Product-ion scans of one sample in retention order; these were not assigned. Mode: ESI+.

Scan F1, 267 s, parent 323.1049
peak_list = [
    (95.0372, 492),
    (95.0434, 999),
    (95.0496, 960),
    (95.0558, 500),
    (96.0428, 445),
    (96.0490, 812),
    (96.0553, 890),
    (96.0615, 421),
    (123.0800, 336),
    (135.0759, 382),
    (152.0217, 367),
    (152.0295, 398),
    (181.0395, 367),
    (181.0481, 656),
    (181.0566, 624),
    (182.0578, 359),
    (183.0446, 398),
    (222.1304, 406)
]

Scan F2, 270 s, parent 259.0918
peak_list = [
    (95.0805, 233),
    (97.0913, 220),
    (97.0976, 246),
    (97.9568, 313),
    (97.9631, 966),
    (97.9694, 999),
    (97.9757, 433),
    (100.9589, 246),
    (100.9653, 260),
    (100.9716, 260),
    (105.0712, 253),
    (105.0777, 266),
    (116.0050, 240),
    (118.9373, 253),
    (118.9442, 233),
    (139.0762, 286),
    (237.0537, 233),
    (237.0635, 253)
]

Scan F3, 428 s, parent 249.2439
peak_list = [
    (95.0371, 393),
    (95.0433, 999),
    (95.0495, 991),
    (95.0557, 491),
    (95.0867, 352),
    (95.0929, 303),
    (105.0581, 328),
    (105.0646, 500),
    (105.0711, 328),
    (115.9502, 360),
    (115.9571, 369),
    (121.0940, 475),
    (121.1010, 401),
    (138.9638, 311),
    (149.0838, 328),
    (149.0916, 737),
    (149.0993, 917),
    (149.1071, 532)
]

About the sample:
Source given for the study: Fungi
MS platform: micrOTOF
Preparation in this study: Crude extracts of fungal pure cultures analysed by UPLC-HR-ESI-MS/MS on a micrOTOF instrument.
Study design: Crude extracts of fungal strains isolated from the root endosphere of various plant species across Europe were profiled by UPLC-HR-ESI-MS/MS for chemotaxonomy. Each run is a different strain grown in pure culture, so there is no designed comparison between conditions.
Method: UPLC-HR-ESI-MS/MS micrOTOF
Material: crude extract of pure culture
Setting: root endosphere of plants, Europe
Data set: Metabolomics-based chemotaxonomy of root endophytic fungi - UPLC-HR-ESI-MS/MS dataset
